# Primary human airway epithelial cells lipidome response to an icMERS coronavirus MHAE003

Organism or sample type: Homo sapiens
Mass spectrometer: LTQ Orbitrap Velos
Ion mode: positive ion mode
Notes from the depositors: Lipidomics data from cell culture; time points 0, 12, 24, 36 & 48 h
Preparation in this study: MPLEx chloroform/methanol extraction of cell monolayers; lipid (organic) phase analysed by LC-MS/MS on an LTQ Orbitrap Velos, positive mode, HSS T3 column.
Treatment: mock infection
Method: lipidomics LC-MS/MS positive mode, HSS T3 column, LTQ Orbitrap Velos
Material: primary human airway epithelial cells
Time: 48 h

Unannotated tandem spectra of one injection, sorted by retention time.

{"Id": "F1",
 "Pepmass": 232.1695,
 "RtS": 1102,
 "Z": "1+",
 "peaks": [[59.0828, 45], [139.9993, 149], [147.1576, 290], [150.9475, 109], [154.1246, 45], [157.1668, 144], [161.1639, 556], [162.2031, 83], [172.2204, 195], [174.0752, 360], [176.1520, 572], [189.1922, 48], [197.1840, 232], [198.2052, 204], [215.2447, 999]]}

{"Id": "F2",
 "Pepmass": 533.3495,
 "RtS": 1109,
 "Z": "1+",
 "peaks": [[138.1116, 37], [195.1099, 158], [411.4116, 67], [412.4196, 52], [413.3817, 53], [420.4896, 65], [421.4727, 170], [441.4286, 214], [447.5381, 37], [457.5080, 43], [459.5502, 53], [471.5036, 64], [472.4251, 96], [473.4653, 140], [474.4560, 37], [475.5351, 139], [476.5412, 41], [477.5309, 110], [487.6833, 69], [488.5395, 184], [489.5237, 63], [497.5656, 94], [498.5349, 47], [501.4420, 83], [514.5288, 130], [515.5494, 999], [516.5895, 132], [524.8207, 90]]}

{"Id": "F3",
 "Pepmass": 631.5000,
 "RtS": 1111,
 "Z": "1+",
 "peaks": [[365.3565, 22], [433.4448, 273], [459.5073, 25], [463.5660, 25], [476.5295, 40], [477.5338, 223], [478.5620, 31], [492.6516, 22], [518.6045, 86], [519.5244, 999], [520.3884, 35], [531.9669, 52], [545.5735, 816], [546.1938, 49], [547.6434, 21], [558.6026, 66], [559.6490, 51], [573.6282, 21], [575.5944, 45], [601.6516, 33], [603.7238, 63], [613.7591, 39], [616.6693, 65]]}

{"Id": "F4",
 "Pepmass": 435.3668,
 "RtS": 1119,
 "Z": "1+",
 "peaks": [[323.3427, 999], [324.0752, 81], [379.2781, 194], [417.4740, 111]]}

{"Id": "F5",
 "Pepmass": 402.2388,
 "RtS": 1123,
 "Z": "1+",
 "peaks": [[163.1503, 55], [245.2616, 39], [299.2772, 62], [303.3177, 54], [318.3208, 835], [319.1970, 85], [325.2697, 42], [328.6805, 74], [339.4216, 206], [340.7271, 51], [346.4024, 151], [357.3927, 606], [358.4279, 79], [359.3856, 49], [370.7065, 88], [373.4001, 40], [384.4484, 999], [385.4215, 263]]}

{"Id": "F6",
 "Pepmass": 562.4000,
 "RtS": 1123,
 "peaks": [[216.1946, 66], [298.3595, 198], [312.9978, 192], [354.0434, 96], [392.2270, 79], [417.4807, 57], [423.5181, 101], [433.1779, 369], [450.5536, 999], [451.3979, 67], [454.6668, 360], [459.5578, 68], [460.5578, 53], [476.5612, 74], [488.5564, 52], [495.8159, 443], [496.6532, 114], [499.5450, 124], [504.5482, 76], [505.7150, 60], [517.5554, 57], [530.6164, 63], [532.7559, 54], [541.5984, 92], [543.6674, 175], [544.5949, 606], [545.5256, 323], [553.5112, 173]]}

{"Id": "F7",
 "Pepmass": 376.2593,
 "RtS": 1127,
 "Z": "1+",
 "peaks": [[123.1146, 82], [201.2493, 59], [209.2345, 142], [219.1715, 114], [221.2698, 66], [250.2493, 81], [277.2682, 68], [292.3120, 431], [293.3152, 999], [298.2801, 91], [302.3548, 590], [305.3307, 78], [308.3658, 75], [316.3940, 140], [320.3925, 309], [332.3792, 123], [333.3620, 141], [334.3396, 131], [341.3824, 93], [346.3818, 94], [347.7108, 73], [361.4369, 116]]}

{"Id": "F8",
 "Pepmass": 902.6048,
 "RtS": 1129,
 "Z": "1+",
 "peaks": [[631.5781, 26], [841.9033, 21], [885.2230, 108], [885.8413, 999], [886.5291, 40]]}

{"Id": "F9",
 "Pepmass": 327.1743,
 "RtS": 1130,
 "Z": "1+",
 "peaks": [[91.0685, 81], [105.1244, 308], [107.1452, 64], [121.0915, 86], [129.1608, 44], [143.0973, 87], [145.1427, 87], [147.1660, 62], [183.1958, 426], [184.1809, 45], [193.1918, 127], [197.2539, 47], [205.1827, 124], [207.1843, 171], [207.9310, 52], [209.2377, 468], [217.2387, 39], [221.1957, 390], [222.0506, 41], [223.2851, 455], [231.1780, 133], [233.2589, 436], [249.3061, 999], [250.2131, 77], [251.1840, 48], [269.3354, 41], [271.2773, 129], [309.3768, 905]]}

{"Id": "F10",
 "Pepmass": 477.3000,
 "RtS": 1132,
 "peaks": [[363.3300, 26], [364.2957, 83], [365.2717, 97], [419.4447, 86], [420.3883, 461], [421.3523, 999], [422.2298, 25], [458.5154, 33], [459.4697, 124], [460.3768, 29]]}

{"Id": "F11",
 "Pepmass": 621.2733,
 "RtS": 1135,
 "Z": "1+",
 "peaks": [[377.0546, 60], [433.1172, 105], [509.1483, 142], [565.2107, 896], [621.2731, 999]]}

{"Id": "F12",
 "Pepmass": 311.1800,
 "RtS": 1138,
 "peaks": [[97.1158, 27], [109.1252, 45], [123.1152, 43], [127.1159, 29], [131.0914, 22], [143.1274, 36], [151.1815, 65], [155.0513, 56], [167.1389, 122], [168.0049, 27], [181.2003, 158], [191.0005, 24], [193.2163, 65], [195.1801, 50], [198.2172, 24], [205.2195, 204], [207.1907, 80], [219.2231, 80], [233.2695, 999], [254.2706, 25], [255.2740, 103], [294.3480, 42]]}

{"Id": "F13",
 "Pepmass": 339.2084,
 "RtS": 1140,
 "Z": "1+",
 "peaks": [[111.1423, 72], [111.8647, 69], [127.1656, 77], [137.1425, 76], [149.1699, 322], [151.1476, 74], [155.1891, 126], [205.2534, 87], [217.2359, 378], [237.2600, 153], [239.0460, 94], [267.2805, 73], [269.2773, 241], [283.2935, 999], [307.8276, 81], [322.3877, 306]]}

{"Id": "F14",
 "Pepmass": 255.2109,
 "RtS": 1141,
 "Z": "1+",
 "peaks": [[121.1471, 21], [123.1520, 97], [131.1278, 100], [143.0519, 67], [147.1915, 71], [151.1968, 27], [157.1301, 234], [159.1978, 125], [171.1996, 238], [171.8454, 21], [185.1617, 311], [186.0242, 23], [196.1786, 32], [197.2487, 66], [199.2257, 999], [200.0152, 49], [213.2484, 196], [227.2800, 151], [238.2985, 50]]}

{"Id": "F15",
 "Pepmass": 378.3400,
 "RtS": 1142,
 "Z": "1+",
 "peaks": [[142.1331, 28], [152.1762, 44], [166.1396, 31], [209.1835, 34], [247.2417, 34], [256.2137, 29], [264.3274, 40], [276.3029, 40], [291.3222, 262], [292.3599, 200], [306.3632, 33], [308.3697, 37], [316.3902, 34], [332.6976, 102], [333.3793, 160], [360.3959, 999], [361.2379, 422], [363.4097, 103], [369.4330, 34]]}

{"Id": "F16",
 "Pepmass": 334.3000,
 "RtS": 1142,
 "peaks": [[81.1072, 21], [83.0868, 148], [95.0771, 88], [109.1207, 43], [113.1248, 386], [131.1462, 999], [163.2133, 35], [212.2680, 106], [213.2310, 25], [233.2860, 47], [278.3346, 27], [292.2524, 23], [296.3544, 49], [317.3708, 108]]}

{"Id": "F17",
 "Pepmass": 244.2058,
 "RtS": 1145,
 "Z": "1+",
 "peaks": [[110.1124, 24], [144.8965, 76], [146.8342, 33], [159.1426, 91], [163.1928, 62], [186.1956, 107], [187.8716, 566], [198.1820, 116], [212.2683, 53], [215.7933, 74], [226.2664, 999]]}

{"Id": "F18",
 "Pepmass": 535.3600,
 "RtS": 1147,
 "peaks": [[215.2741, 44], [295.2922, 108], [350.9930, 29], [395.0761, 65], [397.4858, 46], [434.5274, 31], [438.2966, 44], [439.0423, 66], [446.7151, 44], [447.5322, 47], [459.5088, 51], [472.6533, 41], [474.8588, 66], [475.5178, 999], [476.4669, 183], [477.5575, 133], [479.5252, 109], [489.6821, 46], [490.5630, 112], [493.6042, 29], [497.5989, 28], [499.7058, 56], [503.5765, 75], [509.9593, 39], [516.5735, 95], [517.5815, 515], [518.6093, 62], [523.9772, 35]]}

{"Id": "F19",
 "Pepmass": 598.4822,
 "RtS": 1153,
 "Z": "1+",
 "peaks": [[448.2162, 35], [476.7357, 47], [480.3867, 52], [485.3570, 36], [486.7234, 34], [495.4806, 34], [496.7061, 34], [497.6032, 47], [499.4458, 54], [511.6812, 52], [513.6086, 43], [517.5892, 99], [522.5391, 36], [524.6389, 42], [535.5386, 315], [538.6766, 108], [540.6125, 131], [541.4844, 133], [542.4342, 512], [543.3834, 219], [553.5960, 144], [557.6351, 75], [563.6890, 43], [566.5689, 87], [580.5779, 514], [581.5085, 999], [587.2245, 47], [589.9417, 78]]}

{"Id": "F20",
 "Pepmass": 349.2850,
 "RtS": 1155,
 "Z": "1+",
 "peaks": [[121.1035, 263], [149.1857, 444], [165.2128, 252], [167.1904, 182], [223.2108, 261], [229.2642, 202], [259.2595, 209], [293.3529, 999], [321.3973, 264], [332.3500, 481]]}

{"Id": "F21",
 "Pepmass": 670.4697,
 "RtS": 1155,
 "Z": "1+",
 "peaks": [[195.0440, 117], [196.1745, 174], [468.4421, 29], [469.3012, 22], [530.6987, 21], [557.6312, 96], [558.5594, 66], [596.5724, 36], [607.5828, 32], [610.6388, 39], [611.6021, 26], [612.5646, 37], [613.7370, 44], [614.4759, 49], [615.4373, 22], [622.4443, 187], [624.6892, 32], [625.6588, 34], [635.7177, 23], [638.6255, 22], [652.7183, 184], [653.5128, 999], [654.5114, 38]]}

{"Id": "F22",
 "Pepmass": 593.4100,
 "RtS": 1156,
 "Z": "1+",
 "peaks": [[255.3144, 37], [283.3266, 25], [461.5217, 27], [473.4644, 31], [475.5511, 29], [479.5502, 23], [480.5692, 175], [481.5462, 97], [503.5184, 21], [505.5800, 22], [517.6309, 44], [519.5784, 25], [529.5756, 23], [531.7911, 23], [533.5571, 125], [534.6109, 149], [535.5521, 999], [536.4560, 30], [537.4285, 102], [548.5293, 37], [550.3970, 20], [557.6890, 50], [561.5571, 71], [575.6564, 253], [576.4624, 90], [581.9452, 74], [584.6922, 98]]}

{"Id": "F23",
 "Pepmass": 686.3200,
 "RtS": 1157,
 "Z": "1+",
 "peaks": [[341.1503, 27], [343.3031, 24], [357.3050, 32], [429.2776, 121], [430.2821, 104], [431.2944, 217], [510.3323, 23], [511.6512, 37], [547.7313, 42], [573.7349, 56], [574.6920, 100], [613.4128, 160], [621.5591, 37], [622.4898, 27], [623.5756, 173], [626.7136, 24], [628.9018, 41], [629.5537, 64], [630.5728, 81], [640.8613, 32], [641.6232, 45], [642.7143, 21], [651.6210, 23], [654.7466, 21], [667.6664, 32], [668.8279, 223], [669.6016, 999], [670.6291, 44]]}

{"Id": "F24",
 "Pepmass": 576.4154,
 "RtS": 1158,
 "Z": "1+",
 "peaks": [[309.3032, 53], [391.4690, 570], [421.5144, 87], [422.4599, 67], [435.5351, 131], [436.4697, 447], [437.4791, 110], [448.5463, 66], [462.5338, 113], [463.5137, 507], [464.4920, 999], [475.5433, 65], [476.4543, 146], [477.4682, 198], [489.5142, 70], [502.5624, 77], [513.4882, 56], [517.4979, 85], [518.5088, 114], [520.4698, 67], [531.2233, 146], [540.5547, 72], [541.5146, 66], [544.5558, 54], [548.6194, 548], [557.5985, 180], [558.5389, 875], [559.5259, 582]]}

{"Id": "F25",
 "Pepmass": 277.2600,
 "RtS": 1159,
 "peaks": [[109.1426, 100], [133.0219, 23], [149.1308, 206], [150.1364, 29], [167.2164, 21], [175.1731, 88], [177.2115, 60], [178.1674, 22], [181.1747, 34], [203.1209, 157], [217.2530, 62], [221.2253, 204], [233.2708, 205], [234.1059, 47], [241.2592, 23], [249.3064, 68], [259.3224, 999], [260.2545, 110]]}

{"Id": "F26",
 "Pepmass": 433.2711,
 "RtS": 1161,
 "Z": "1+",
 "peaks": [[113.0275, 64], [169.1477, 999], [187.2054, 24], [209.1629, 31], [293.3242, 30], [295.2384, 40], [307.2747, 41], [313.2814, 46], [321.2340, 76], [323.2094, 23], [335.3309, 45], [349.3086, 43], [361.3849, 34], [363.3452, 54], [377.2882, 97], [387.4432, 66], [414.7523, 40], [415.4754, 379], [416.4174, 42]]}

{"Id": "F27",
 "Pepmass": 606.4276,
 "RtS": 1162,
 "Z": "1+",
 "peaks": [[184.1832, 76], [381.4253, 77], [382.4457, 51], [465.6795, 110], [466.7036, 69], [487.3642, 54], [493.5750, 752], [494.5921, 999], [504.6783, 59], [513.5560, 57], [520.5567, 82], [521.5402, 64], [543.5715, 66], [546.4749, 66], [547.5637, 67], [548.6156, 132], [549.6407, 79], [551.3784, 230], [561.6196, 78], [570.5711, 63], [571.6393, 56], [574.5082, 136], [587.7668, 177], [588.6592, 550], [589.6025, 358], [591.5569, 54], [595.1509, 140], [597.7460, 101]]}

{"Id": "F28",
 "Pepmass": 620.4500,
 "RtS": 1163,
 "peaks": [[506.5899, 24], [508.4656, 106], [509.2552, 22], [535.3610, 32], [560.4675, 25], [561.6626, 22], [562.6453, 25], [565.3654, 999], [566.3082, 29], [602.6085, 109], [603.6017, 44]]}

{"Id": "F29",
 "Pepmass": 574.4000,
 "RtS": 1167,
 "peaks": [[184.1665, 44], [311.3469, 26], [369.4040, 21], [419.4747, 42], [423.4434, 28], [461.4844, 84], [462.5273, 334], [475.4232, 999], [481.4754, 33], [511.4984, 30], [513.4246, 91], [514.4438, 77], [516.4389, 28], [517.4025, 105], [518.3938, 85], [529.5353, 34], [539.5811, 20], [555.6683, 70], [556.6601, 193], [557.5723, 598], [558.7142, 54]]}

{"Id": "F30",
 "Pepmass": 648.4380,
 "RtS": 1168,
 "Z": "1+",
 "peaks": [[103.0390, 91], [140.1430, 44], [184.0731, 999], [489.3773, 23], [490.3834, 63], [492.3994, 66], [493.4017, 34], [535.4033, 69], [536.3992, 47], [630.5734, 25]]}

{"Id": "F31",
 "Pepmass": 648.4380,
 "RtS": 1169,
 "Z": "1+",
 "peaks": [[156.1332, 48], [174.1783, 86], [184.0701, 346], [380.4074, 48], [475.5411, 48], [490.5427, 292], [491.4564, 77], [492.5471, 268], [493.5513, 314], [494.5365, 85], [508.4911, 42], [534.5283, 204], [535.5583, 999], [536.5298, 768], [561.6284, 131], [562.6466, 75], [572.6409, 55], [574.5991, 61], [585.5629, 59], [588.5515, 220], [589.4357, 72], [590.5743, 179], [612.6390, 82], [614.5857, 43], [616.6307, 61], [629.5759, 53], [630.6794, 819], [631.5713, 430]]}

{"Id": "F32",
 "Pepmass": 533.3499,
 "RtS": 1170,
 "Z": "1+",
 "peaks": [[142.0861, 82], [189.9080, 160], [196.1769, 67], [239.1952, 113], [271.2667, 106], [309.3307, 93], [313.7563, 146], [347.4266, 61], [355.8592, 68], [366.9412, 260], [379.4687, 142], [393.3051, 69], [395.4462, 104], [406.6880, 105], [413.3808, 320], [421.2867, 219], [432.0798, 192], [444.5315, 81], [459.4950, 81], [461.4785, 75], [470.6776, 350], [475.7653, 376], [476.5431, 293], [477.4694, 828], [490.4427, 124], [497.7858, 267], [515.6508, 999], [525.0142, 246]]}

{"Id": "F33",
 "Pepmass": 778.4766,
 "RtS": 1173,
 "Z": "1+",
 "peaks": [[157.0248, 728], [229.1412, 183], [231.1616, 21], [271.1077, 999], [289.2511, 24], [343.3260, 45], [345.2516, 22], [384.7709, 88], [385.4234, 77], [403.4110, 39], [457.4701, 45], [459.3629, 29], [499.2605, 81], [571.5889, 24], [573.5052, 41], [613.6178, 38], [615.5557, 43], [665.6605, 185], [666.6189, 89], [687.5066, 45], [727.3718, 26], [728.4634, 89], [729.5555, 788], [759.7278, 29], [760.7560, 113], [761.7446, 68]]}

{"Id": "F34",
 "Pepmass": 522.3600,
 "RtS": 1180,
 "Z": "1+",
 "peaks": [[184.2037, 979], [421.4078, 26], [476.5300, 52], [477.4912, 269], [504.5596, 999], [505.5069, 54]]}

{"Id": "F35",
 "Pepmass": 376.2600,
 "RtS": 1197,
 "peaks": [[149.1262, 56], [151.1959, 29], [163.2137, 40], [226.2295, 24], [233.2806, 44], [236.2690, 44], [247.3019, 44], [261.3157, 39], [274.2344, 37], [275.2714, 71], [293.2949, 295], [294.2947, 38], [300.3759, 35], [302.2949, 188], [303.3118, 51], [319.7672, 32], [320.3745, 68], [330.3940, 65], [331.3172, 85], [333.3968, 28], [334.4155, 64], [341.4139, 60], [343.4056, 32], [358.4423, 999], [359.3442, 205], [360.2589, 25]]}

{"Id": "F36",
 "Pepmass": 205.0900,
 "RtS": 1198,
 "peaks": [[97.0701, 24], [123.1619, 172], [135.1768, 733], [149.1548, 999], [150.1943, 50], [163.1792, 219], [164.0314, 79]]}

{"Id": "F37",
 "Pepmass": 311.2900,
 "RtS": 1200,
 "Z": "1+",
 "peaks": [[111.1153, 125], [137.1673, 203], [151.1874, 999], [151.8725, 93], [179.2268, 242], [276.1733, 52]]}

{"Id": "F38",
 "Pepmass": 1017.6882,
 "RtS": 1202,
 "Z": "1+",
 "peaks": [[478.4670, 163], [496.4686, 924], [504.5096, 126], [510.4634, 102], [522.4789, 999], [536.5923, 59], [625.6182, 388], [679.5928, 72], [958.8798, 24]]}

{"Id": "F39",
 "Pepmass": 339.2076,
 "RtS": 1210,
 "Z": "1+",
 "peaks": [[109.1007, 181], [123.1561, 136], [139.1338, 115], [149.1230, 178], [193.2367, 115], [217.2778, 215], [219.1930, 261], [261.3235, 211], [269.3246, 169], [283.3162, 912], [283.9513, 131], [294.3319, 95], [322.3056, 999]]}

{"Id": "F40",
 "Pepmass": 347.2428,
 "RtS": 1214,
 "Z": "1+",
 "peaks": [[113.1155, 47], [123.0427, 42], [135.1607, 31], [149.0427, 60], [161.1883, 21], [163.2137, 25], [193.1636, 51], [207.2404, 130], [208.2413, 75], [225.2814, 86], [233.2025, 30], [234.1914, 25], [235.2442, 382], [287.3468, 36], [290.7014, 115], [291.3577, 999]]}

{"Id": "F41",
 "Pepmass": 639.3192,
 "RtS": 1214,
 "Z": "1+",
 "peaks": [[181.0255, 31], [231.0768, 20], [255.2314, 274], [256.2351, 143], [297.1246, 122], [313.1198, 52], [331.1295, 22], [353.1868, 120], [369.1821, 322], [387.1917, 28], [527.1959, 226], [555.2628, 68], [583.1898, 60], [583.2642, 426], [611.3253, 999]]}

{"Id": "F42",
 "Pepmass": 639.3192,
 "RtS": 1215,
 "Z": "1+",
 "peaks": [[369.3116, 46], [527.4727, 40], [583.4355, 964], [584.1147, 45], [611.5237, 999], [612.1292, 45], [621.6514, 222], [622.6281, 330]]}

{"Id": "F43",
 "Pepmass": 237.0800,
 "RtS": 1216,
 "peaks": [[105.0336, 39], [116.9679, 939], [134.9784, 102], [152.9889, 30], [195.0359, 999]]}

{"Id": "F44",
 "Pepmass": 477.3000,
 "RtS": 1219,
 "peaks": [[363.3897, 80], [364.4032, 371], [365.3932, 180], [415.4055, 111], [416.4378, 59], [419.5094, 97], [420.4233, 474], [421.3858, 999], [422.1710, 69], [433.4021, 91], [434.3743, 41], [458.5101, 83], [459.5280, 195], [460.4762, 28], [461.5396, 48]]}

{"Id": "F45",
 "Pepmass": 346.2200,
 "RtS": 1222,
 "peaks": [[114.1432, 54], [131.1402, 24], [148.9350, 24], [207.1999, 999], [217.2000, 24], [233.2367, 106], [262.2711, 117], [288.3490, 29], [290.3562, 33], [311.2944, 859], [312.2411, 50], [327.3893, 25], [328.4082, 389], [329.2953, 85]]}

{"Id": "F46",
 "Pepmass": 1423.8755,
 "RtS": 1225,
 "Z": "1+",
 "peaks": [[420.9502, 98], [481.3690, 117], [508.5329, 84], [950.1272, 94], [964.6698, 72], [966.5000, 74], [1177.0339, 329], [1339.1348, 138], [1348.2949, 140], [1397.9658, 999]]}

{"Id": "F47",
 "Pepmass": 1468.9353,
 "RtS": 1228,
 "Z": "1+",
 "peaks": [[871.9181, 35], [932.8662, 48], [933.8303, 65], [972.0187, 36], [993.9717, 459], [994.8711, 999], [995.9988, 56], [1103.9293, 50], [1256.4998, 52], [1412.1967, 221], [1413.0747, 112], [1431.0038, 72], [1434.2930, 83], [1437.1016, 31]]}

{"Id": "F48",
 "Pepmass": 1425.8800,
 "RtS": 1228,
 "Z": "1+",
 "peaks": [[508.4335, 236], [620.7374, 63], [873.9584, 493], [929.8081, 343], [936.8585, 187], [950.4189, 473], [951.0967, 333], [952.7186, 458], [1055.0996, 384], [1169.3618, 133], [1185.0951, 234], [1199.3309, 155], [1219.1528, 309], [1249.4321, 239], [1288.0135, 275], [1326.1531, 999], [1365.2874, 528], [1383.2501, 724], [1394.2444, 640], [1408.2577, 513], [1408.8625, 862]]}

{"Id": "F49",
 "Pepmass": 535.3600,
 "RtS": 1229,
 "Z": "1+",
 "peaks": [[193.1826, 35], [295.3181, 36], [334.9282, 32], [413.3364, 32], [415.3836, 63], [423.4911, 31], [447.7192, 22], [448.5128, 59], [475.4761, 999], [476.5652, 72], [479.4885, 81], [489.6689, 44], [490.5244, 35], [493.3636, 95], [499.6631, 36], [503.6815, 30], [507.5345, 29], [516.6008, 39], [517.6315, 303], [518.7000, 46], [526.9038, 55]]}

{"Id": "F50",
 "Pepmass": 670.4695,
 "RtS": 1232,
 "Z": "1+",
 "peaks": [[97.1022, 45], [116.9677, 230], [193.1577, 101], [195.0358, 440], [196.0354, 75], [239.0719, 45], [283.1440, 204], [304.8673, 49], [363.1596, 94], [367.2009, 999], [382.1544, 48], [384.2276, 291], [468.2849, 146], [475.9371, 57], [485.3114, 219], [503.6632, 71], [506.0968, 44], [569.3679, 244], [586.3964, 701], [635.2892, 76], [652.4432, 103]]}

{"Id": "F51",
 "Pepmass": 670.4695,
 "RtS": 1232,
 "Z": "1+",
 "peaks": [[195.1290, 775], [196.2087, 999], [196.9336, 58], [367.4228, 400], [485.5910, 62], [543.7286, 61], [551.5590, 53], [557.6761, 98], [558.6816, 135], [568.5583, 106], [569.6617, 311], [571.8593, 58], [586.7040, 100], [589.5682, 59], [593.7275, 61], [607.6254, 61], [610.6198, 158], [611.5604, 90], [612.8257, 135], [614.5934, 60], [615.5082, 74], [625.5032, 421], [626.7337, 52], [634.8755, 105], [635.6057, 447], [652.6707, 764], [653.6559, 840], [654.8392, 86]]}
